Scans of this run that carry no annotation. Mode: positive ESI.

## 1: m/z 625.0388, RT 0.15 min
622.0291 100
623.0327 21
540.0070 13
477.9896 5
558.0173 4
455.9881 3
393.9708 3
475.9939 3
413.9773 2
415.9742 2
541.0087 2
331.9539 2
351.9609 2
457.9839 1

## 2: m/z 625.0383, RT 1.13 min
622.0289 100
623.0323 21
540.0079 12
477.9890 4
558.0168 4
455.9864 2
475.9938 2
393.9726 2
331.9544 2
541.0082 2
415.9714 1
413.9789 1

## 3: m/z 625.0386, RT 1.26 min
622.0280 100
623.0306 20
540.0048 11
477.9894 5
558.0168 4
393.9698 3
455.9858 2
475.9922 2
413.9757 2
415.9753 2
541.0096 2
331.9522 1
351.9596 1

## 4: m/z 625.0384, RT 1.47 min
622.0293 100
623.0320 22
540.0070 13
477.9894 5
558.0182 4
455.9884 3
393.9729 3
475.9966 3
413.9763 2
541.0078 2
415.9737 2
331.9532 1
351.9618 1
478.9891 1

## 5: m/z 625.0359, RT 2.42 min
622.0290 100
623.0319 21
540.0058 11
477.9888 4
558.0153 3
455.9883 2
393.9706 2
475.9952 2
413.9785 2
541.0096 2
415.9727 1
331.9545 1

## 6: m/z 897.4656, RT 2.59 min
685.3176 100
686.3150 42
897.4695 25
687.3263 10
323.1697 9
452.2156 8
539.2532 8
667.2983 6
588.2557 6
557.2698 5
234.1073 5

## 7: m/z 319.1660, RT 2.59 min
319.1657 100
219.1118 65
119.0597 14
220.1154 6
101.0603 4

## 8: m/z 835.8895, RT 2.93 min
244.1288 100
136.0750 14
245.1344 14
147.0771 13
324.1170 8
358.1781 8
227.0996 8
252.1123 5
550.2809 4
825.4008 4
827.3900 4
807.3864 4
808.3738 4
253.1038 3
487.1832 3
359.1698 3
110.0707 3
130.0518 3
278.1149 3
497.2554 3
213.0906 3
70.0644 3
828.3875 3
439.2334 3
652.3152 3
201.0902 3
651.3190 2
341.1537 2

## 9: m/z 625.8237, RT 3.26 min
623.0327 100
622.0289 46
624.0348 22
540.0070 11
541.0087 10
477.9912 5
559.0167 4
455.9894 4
186.0858 4
475.9980 3
478.9973 3
558.0162 3
393.9678 3
413.9752 3
415.9685 3
227.1041 2
299.1709 2
476.9932 2
289.9457 2
456.9877 2
158.0928 2
331.9583 2
287.9428 2
394.9726 2
356.1486 2
414.9773 2
560.0244 2
290.9273 2

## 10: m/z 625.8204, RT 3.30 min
623.0316 100
622.0297 30
624.0338 16
540.0028 9
541.0083 7
559.0170 5
393.9678 4
475.9935 3
542.0131 3
477.9881 3
455.9888 3
269.9362 2
331.9544 2
456.9811 2
394.9705 2
478.9931 2
413.9789 2
558.0124 2
351.9557 2
332.9567 1
290.9260 1
354.9462 1
130.0866 1
208.9666 1
476.9956 1
120.0828 1
415.9776 1
333.9518 1

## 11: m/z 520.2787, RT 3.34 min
206.1175 100
520.2803 41
425.2419 32
277.1895 18
220.1341 14
426.2447 11
112.1107 8
207.1186 8
221.1370 4
149.0566 4
107.0506 3
278.1972 3
120.0801 2
260.1614 2
211.1452 2
208.1203 2
235.1445 2
86.0921 2
261.1023 2
247.1072 2

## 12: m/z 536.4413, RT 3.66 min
536.4422 100
519.4174 22
448.3411 22
430.3336 8
184.0726 8
116.0736 6
120.0815 6
462.3503 6
465.3726 6
84.0785 5

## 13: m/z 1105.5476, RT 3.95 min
439.3585 100
421.3467 66
163.0604 30
440.3624 26
422.3518 18
457.3662 14
381.3143 13
597.3769 12
159.0284 11
423.3595 11
141.0164 10
615.3902 9
403.3350 8
145.0500 8
321.0831 7
203.1810 7
571.3980 6
598.3928 5
553.3917 5
189.1642 5
205.1585 5
127.0384 5
219.1761 5
458.3708 5
589.4058 5
339.0916 5
572.4022 4
633.3997 4

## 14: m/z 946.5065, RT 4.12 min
439.3583 100
421.3468 81
440.3637 30
422.3501 29
457.3709 26
141.0174 24
163.0592 19
597.3753 17
403.3373 17
381.3143 14
159.0277 13
571.4036 11
219.1752 10
145.0493 9
203.1775 8
441.3640 8
201.1645 7
321.0830 7
189.1618 7
423.3640 6
205.1634 6
327.2612 6
245.1899 6
207.1754 6
458.3886 6
187.1469 6
409.3500 6
411.3602 5

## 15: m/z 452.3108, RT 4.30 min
452.3114 100
110.0703 43
156.0782 36
406.3086 17
407.3048 7
157.0781 6
140.0692 5
83.0584 4
408.3292 4

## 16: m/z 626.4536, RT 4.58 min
623.0329 100
624.0345 29
626.4583 13
541.0098 10
478.9960 4
142.9390 3
476.9922 3
559.0193 3
540.0118 3
622.0225 3
542.0241 3
394.9747 3
533.2211 3
413.2709 3
477.9939 2
414.9803 2
429.2327 2
527.2001 2
331.9556 2
393.9776 2
622.9126 2
290.9249 2
329.9557 2
456.9942 2
528.1916 2
475.9992 2
479.9932 1
455.9837 1

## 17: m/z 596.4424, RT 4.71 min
596.4431 100
142.9409 6
534.3647 5
135.0913 4
515.3638 3
265.0779 3
535.3747 3

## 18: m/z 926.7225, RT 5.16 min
926.7194 100
926.4933 4

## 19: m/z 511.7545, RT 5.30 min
279.0390 100
481.0837 93
261.0302 61
482.0844 57
203.1756 38
123.1155 37
177.1258 37
335.0274 31
185.1340 30
121.0987 28
149.1295 28
275.0107 26
483.0875 26
293.0205 25

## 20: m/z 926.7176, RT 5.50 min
926.7196 100
908.7133 1

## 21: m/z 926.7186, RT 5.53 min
926.7184 100
909.7173 2
908.7168 1

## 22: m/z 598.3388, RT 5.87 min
162.0543 100
208.0601 71
355.2652 71
190.0497 60
356.2644 22
163.0587 13
575.3267 12
209.0642 9
245.1524 8
576.3253 7
191.0536 6
593.3291 5
557.3284 5
273.1878 4
185.1286 4
259.1710 4
274.1889 3
287.1994 3
357.2719 3
578.3286 3
373.2704 3
193.1221 3

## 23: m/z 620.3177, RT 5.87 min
540.0067 100
477.9892 41
558.0167 28
230.0437 21
475.9958 20
393.9712 19
455.9887 14
620.3199 13
415.9689 12
413.9778 12
541.0078 10
289.9443 8
331.9520 7
457.9820 5
478.9903 5
351.9608 5
269.9366 5
559.0171 5
353.9566 4
291.9407 4
125.9901 4
395.9649 4
352.9477 4
349.9636 3
413.2675 3
287.9521 3
290.9302 3
371.9669 3

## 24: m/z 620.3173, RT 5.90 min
540.0054 100
477.9908 39
558.0166 34
455.9862 24
393.9695 21
475.9946 19
415.9732 12
351.9614 11
331.9558 10
413.9764 9
541.0089 9
478.9877 6
373.9658 5
289.9430 5
353.9573 5
457.9844 4
395.9662 4
354.9410 4
290.9305 4
291.9382 4
292.9225 4
287.9477 3
476.9939 3
269.9366 3
311.9516 3
352.9521 3
268.9854 3
248.9796 3

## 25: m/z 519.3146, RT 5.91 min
519.3136 100
184.0725 20
461.3123 15
462.3060 6

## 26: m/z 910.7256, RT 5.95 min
910.7215 100
910.5895 3

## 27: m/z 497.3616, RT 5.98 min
495.3092 100
495.2382 6
497.3674 5

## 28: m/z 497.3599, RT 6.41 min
184.0729 100
497.3649 46
495.3101 37
313.2722 16
185.0761 13
149.1310 9
163.1445 6
123.1157 6
258.1151 6
124.9939 6
173.1311 6
175.1507 5
439.3638 5
155.0083 5

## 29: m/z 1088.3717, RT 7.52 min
644.0110 100
467.3503 59
468.3552 18
645.0225 13
646.0201 5

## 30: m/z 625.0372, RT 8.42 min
622.0288 100
623.0320 19
540.0068 12
477.9896 5
558.0156 3
393.9692 3
475.9932 3
415.9714 2
455.9894 2
541.0079 2
413.9759 1
331.9564 1

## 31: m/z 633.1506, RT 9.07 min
633.1497 100
355.0697 5
184.8880 5
357.0726 4

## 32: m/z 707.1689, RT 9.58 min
707.1675 100
355.0694 4
357.0688 4
301.0609 4
223.0618 3
356.0687 3
299.0644 3
361.0188 2
284.8170 1
281.0550 1
225.0551 1
149.0439 1

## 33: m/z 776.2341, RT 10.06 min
355.0703 100
299.0617 48
223.0626 46
371.1007 39
359.0294 37
356.0705 33
285.0092 31
429.0898 28
357.0666 28
341.0163 20
281.0529 16
149.0435 13
300.0646 13
224.0662 11
360.0322 10
430.0884 9
445.1228 9
372.1055 9
225.0516 8
415.0377 8
282.0527 8
297.0816 8
373.0969 7
431.0836 7
342.0214 6
266.9982 6
301.0607 6
73.0473 5

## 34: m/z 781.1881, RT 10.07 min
781.1862 100
357.0632 15
373.1014 11
355.0721 9
299.0642 9
356.0717 9
223.0615 6
431.0873 6
301.0686 6
285.0108 6
359.0277 5
281.0531 5
371.1004 5
361.0304 5
282.0492 4
283.0496 4
300.0620 4
268.0031 3
341.0092 3
224.0637 3
362.0284 3
372.1004 3

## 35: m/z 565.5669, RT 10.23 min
310.3122 100
282.2803 71
327.3345 24
299.3050 20
281.2943 19
311.3182 18
283.2851 14
309.3333 14
565.5625 7
300.3081 6
328.3314 5

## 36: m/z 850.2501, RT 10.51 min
355.0708 100
371.1012 44
356.0717 40
429.0873 27
299.0636 25
357.0674 21
223.0640 20
359.0304 18
341.0218 14
285.0112 13
297.0823 13
372.1033 11
281.0528 11
430.0917 11
360.0325 10
445.1172 10
300.0627 8
225.0395 6
282.0516 6
446.1213 6
301.0638 6
266.9936 5
373.0911 5
415.0409 5
431.0866 4
239.0958 4
149.0450 4
224.0674 4

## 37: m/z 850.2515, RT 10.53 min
355.0710 100
371.1003 29
359.0303 22
223.0638 20
356.0680 18
429.0886 17
299.0593 14
281.0532 13
285.0101 12
357.0665 12
341.0149 11
372.1012 10
297.0824 9
445.1127 9
225.0416 9
360.0281 8
431.0930 7
300.0660 7
430.0930 6
343.0187 5
362.0330 5
446.1157 4
358.0678 4
73.0456 4

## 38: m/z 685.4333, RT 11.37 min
685.4374 100

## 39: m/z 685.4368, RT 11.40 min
685.4349 100
559.5252 1

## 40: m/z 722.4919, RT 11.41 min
685.4353 100
686.4375 22
607.3937 12
495.2646 10
551.3298 9
663.4501 9
552.3317 6
664.4550 5
496.2686 4
608.3934 3
559.5181 2
439.2043 2
553.3364 2
609.4009 1
497.2760 1
685.2453 1

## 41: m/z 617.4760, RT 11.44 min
559.5167 100
560.5193 47
540.0089 24
558.0190 13
477.9878 11
393.9681 11
561.5245 9
331.9577 8
415.9707 7
475.9959 7
455.9810 6
413.9780 5
615.5750 4
562.5265 3
132.9855 3
353.9509 3

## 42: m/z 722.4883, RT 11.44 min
685.4352 100
495.2659 22
551.3260 16
686.4383 14
607.3884 14
663.4575 12
439.2007 7
608.4008 6
552.3289 5

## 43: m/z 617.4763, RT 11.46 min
559.5143 100
540.0061 71
477.9908 44
558.0166 32
560.5251 31
393.9679 25
455.9907 18
475.9960 12
561.5306 12
413.9719 10
351.9587 10
353.9551 10
395.9686 10
615.5760 9
415.9641 9
291.9398 8

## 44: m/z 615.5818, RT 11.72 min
615.5804 100
559.5109 1

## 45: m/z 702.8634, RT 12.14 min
226.9512 100
158.9640 23
362.9271 15
90.9768 7
294.9398 5
430.9150 5
227.9533 3

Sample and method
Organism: Mus musculus
Mass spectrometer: maXis
Sample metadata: time: post-injection day 9; method: C18 UHPLC maXis positive; extract: 50% methanol; genotype: ChAT-Cre; material: fecal pellet; treatment: control (no stimulation); latitude and longitude as deposited: 34.15 N, 118.14 W
Dataset: Caltech - Metabolomics Mouse Gut Samples
